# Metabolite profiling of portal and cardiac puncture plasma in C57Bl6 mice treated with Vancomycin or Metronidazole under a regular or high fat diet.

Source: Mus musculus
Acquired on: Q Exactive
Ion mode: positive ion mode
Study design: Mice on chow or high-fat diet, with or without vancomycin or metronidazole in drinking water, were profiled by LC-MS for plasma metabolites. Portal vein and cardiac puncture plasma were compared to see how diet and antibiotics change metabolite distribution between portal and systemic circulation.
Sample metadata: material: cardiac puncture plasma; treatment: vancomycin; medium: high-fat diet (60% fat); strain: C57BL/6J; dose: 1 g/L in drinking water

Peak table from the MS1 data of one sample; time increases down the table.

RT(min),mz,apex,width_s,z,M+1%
2.33,209.116,3.6e5,5,-,-
2.33,540.231,2.8e5,3,1,33
2.33,466.407,2.7e5,2,-,-
2.33,358.109,2.6e5,2,-,-
2.33,246.168,2.3e5,4,-,-
2.33,159.101,2.3e5,5,-,-
2.33,287.084,1.8e5,1,-,-
2.33,195.101,1.7e6,5,1,15
2.33,200.163,9.9e5,3,1,14
2.33,224.184,6.3e5,3,-,-
2.33,279.091,5.8e5,2,1,28
2.33,438.376,5.7e5,3,1,28
2.33,217.161,4.8e5,4,-,-
2.33,218.153,2.3e5,1,-,-
2.33,224.090,2.2e5,3,-,-
2.33,303.178,2.2e5,3,-,-
2.33,149.095,2.2e5,8,-,-
2.33,253.103,2.1e5,4,-,-
2.33,289.246,1.9e5,2,-,-
2.33,319.126,1.8e5,7,-,-
2.33,177.090,1.3e6,5,-,-
2.33,212.163,6.0e5,3,-,-
2.33,210.111,2.0e5,5,-,-
2.34,370.059,4.2e5,3,-,-
2.34,145.060,3.6e5,4,-,-
2.34,253.052,9.7e5,3,1,8
2.34,232.068,9.7e5,4,-,-
2.34,276.179,9.4e5,6,1,16
2.34,230.174,5.7e5,3,-,-
2.34,189.063,4.0e5,4,-,-
2.34,182.018,3.1e5,4,-,-
2.35,424.360,7.6e5,3,1,27
2.35,249.031,5.9e5,3,1,15
2.35,186.148,4.2e5,12,1,14
2.35,244.225,3.6e5,2,-,-
2.35,276.128,3.0e5,3,-,-
2.36,139.075,7.0e5,4,-,-
2.36,275.080,2.6e5,6,-,-
2.36,325.038,2.1e5,3,-,-
2.37,342.064,1.3e6,3,1,13
2.37,198.148,5.0e5,4,1,24
2.37,171.050,3.3e5,7,-,-
2.37,502.371,1.7e5,5,-,-
2.37,369.349,7.1e5,27,-,-
2.37,191.106,3.9e5,3,-,-
2.37,302.230,3.3e5,6,1,18
2.38,128.045,6.8e5,7,-,-
2.38,242.173,3.8e5,4,-,-
2.38,203.076,1.0e6,7,1,7
2.38,216.158,6.2e5,5,-,-
2.39,212.091,3.5e5,6,-,-
2.39,362.140,2.6e5,8,-,-
2.39,102.091,2.3e5,5,-,-
2.40,370.352,2.3e5,27,-,-
2.40,251.162,1.9e5,10,-,-
2.40,361.137,1.3e6,11,-,-
2.40,394.219,6.1e5,5,1,23
2.40,149.026,4.2e5,6,-,-
2.40,482.402,2.3e5,15,-,-
2.41,171.148,7.2e5,120,1,9
2.42,144.981,4.3e5,1,-,-
2.42,146.979,2.2e5,1,-,-
2.42,219.021,2.8e5,4,1,15
2.42,286.210,2.7e5,22,-,-
2.43,288.215,5.2e5,5,-,-
2.43,202.143,3.5e5,9,-,-
2.43,184.132,3.5e5,7,1,11
2.43,228.158,1.7e5,7,-,-
2.44,86.096,3.9e5,18,-,-
2.45,137.070,1.7e5,5,-,-
2.46,223.987,3.4e5,119,-,-
2.47,682.121,1.9e5,9,-,-
2.47,258.095,1.8e5,14,-,-
2.49,274.199,5.1e5,8,1,17
2.49,158.117,2.1e5,16,-,-
2.50,216.194,1.3e6,6,1,12
2.50,156.101,9.6e5,19,-,-
2.50,114.029,4.6e5,14,-,-
2.50,132.101,2.2e6,18,1,8
2.50,170.117,9.7e5,10,-,-
2.51,372.125,3.8e5,13,-,-
2.53,188.127,4.7e5,10,-,-
2.53,332.252,3.9e5,18,-,-
2.53,128.106,2.6e5,23,-,-
2.54,157.035,2.3e5,14,-,-
2.54,251.183,6.0e5,14,-,-
2.56,463.853,2.8e5,13,-,-
2.56,171.075,4.2e5,15,-,-
2.56,269.184,3.4e5,23,-,-
2.56,295.046,2.3e5,21,-,-
2.56,299.147,2.3e5,17,-,-
2.57,461.855,2.6e5,13,-,-
2.58,363.214,2.2e5,9,1,27
2.60,151.005,8.5e5,21,-,-
2.60,223.025,7.0e5,21,1,6
2.60,177.090,6.8e5,9,-,-
2.61,247.053,7.7e5,10,1,11
2.61,334.073,1.8e5,7,-,-
2.62,288.079,1.8e5,9,-,-
2.64,135.080,2.6e5,17,1,12
2.66,338.047,5.0e5,56,-,-
2.66,250.986,3.1e5,56,-,-
2.66,468.386,2.2e5,15,-,-
2.67,784.658,2.8e5,12,1,51
2.68,228.158,2.0e5,13,-,-
2.68,193.142,8.1e5,14,-,-
2.70,200.127,3.7e5,13,-,-
2.73,194.080,3.8e5,12,-,-
2.74,144.981,4.4e5,1,-,-
2.74,135.101,3.2e5,66,-,-
2.74,146.979,2.5e5,1,-,-
2.76,234.086,1.5e6,16,1,11
2.76,219.075,5.4e5,15,-,-
2.76,273.096,4.7e5,16,1,15
2.76,260.076,3.9e5,15,-,-
2.76,186.111,2.2e5,14,-,-
2.78,174.111,4.4e5,15,-,-
2.78,199.143,1.8e5,7,-,-
2.80,259.187,3.3e5,10,1,16
2.80,263.104,4.1e5,15,-,-
2.81,232.117,2.4e5,32,1,14
2.82,233.090,7.3e5,13,-,-
2.82,74.060,3.6e5,11,-,-
2.82,128.053,2.8e5,20,-,-
2.82,131.044,2.1e5,18,-,-
2.83,130.064,1.9e5,13,-,-
2.84,248.109,4.3e5,14,-,-
2.84,175.053,2.3e5,17,1,16
2.85,237.168,2.6e5,19,-,-
2.85,201.101,2.2e5,13,-,-
2.87,340.045,3.9e5,55,-,-
2.87,229.096,1.9e5,14,-,-
2.87,205.096,1.8e5,13,-,-
2.87,157.024,1.7e5,17,-,-
2.88,294.138,8.2e5,17,-,-
2.88,249.081,6.6e5,17,1,8
2.88,243.096,4.7e5,20,-,-
2.88,709.066,2.7e5,53,-,-
2.88,165.111,2.7e5,17,-,-
2.88,144.981,3.0e5,1,-,-
2.89,160.096,2.4e5,14,-,-
2.89,218.059,3.4e5,18,-,-
2.89,266.057,2.0e5,15,-,-
2.90,181.052,4.1e5,18,-,-
2.90,700.566,2.7e5,16,-,-
2.92,336.050,2.6e5,54,-,-
2.94,158.080,2.2e5,11,-,-
2.95,713.060,5.5e5,55,-,-
2.95,715.058,4.4e5,56,-,-
2.95,526.428,2.5e5,25,-,-
2.95,285.045,1.8e5,54,-,-
2.95,137.070,2.7e5,10,-,-
2.95,717.055,2.5e5,53,-,-
2.95,448.048,2.2e5,55,-,-
2.95,369.185,2.0e5,19,-,-
2.96,497.057,1.7e5,56,-,-
2.97,117.054,5.4e5,21,-,-
2.97,114.037,6.2e5,8,-,-
2.97,501.051,1.8e5,54,-,-
2.97,342.042,1.7e5,54,-,-
2.98,179.127,3.5e5,18,-,-
2.98,711.063,4.6e5,56,-,-
2.98,446.051,3.2e5,55,-,-
2.99,81.033,3.2e5,10,-,-
2.99,337.173,2.6e5,21,-,-
3.02,99.043,3.2e5,22,-,-
3.02,156.065,1.9e5,17,-,-
3.02,444.054,3.0e5,56,-,-
3.04,262.036,2.7e5,11,-,-
3.05,499.054,2.5e5,54,-,-
3.06,97.039,3.7e5,13,-,-
3.06,113.036,2.3e5,1,-,-
3.07,133.049,3.7e5,21,-,-
3.08,76.271,2.5e5,14,-,-
3.09,76.272,4.1e5,16,-,-
3.09,203.076,5.6e5,17,-,-
3.09,128.045,5.0e5,17,-,-
3.09,512.413,2.0e5,26,-,-
3.09,86.096,3.2e5,14,-,-
3.10,154.060,2.1e5,20,-,-
3.10,347.121,1.6e6,18,-,-
3.10,143.044,1.8e5,17,-,-
3.11,212.163,7.7e5,18,-,-
3.11,76.272,4.0e5,2,-,-
3.13,230.137,1.8e5,13,-,-
3.16,286.210,2.4e6,19,1,15
3.16,111.055,8.5e5,11,-,-
3.16,208.096,2.5e5,13,-,-
3.17,269.184,1.3e6,19,1,15
3.17,251.101,8.5e5,12,1,15
3.17,131.117,6.2e5,18,-,-
3.17,194.047,3.1e5,9,1,8
3.17,171.050,2.7e5,16,-,-
3.19,348.124,3.0e5,18,-,-
3.20,146.979,2.2e5,1,-,-
3.21,224.090,4.1e5,9,-,-
3.24,86.096,2.9e5,6,-,-
3.25,76.384,1.8e5,26,-,-
3.26,223.153,5.9e5,20,1,12
3.26,76.272,5.0e5,13,-,-
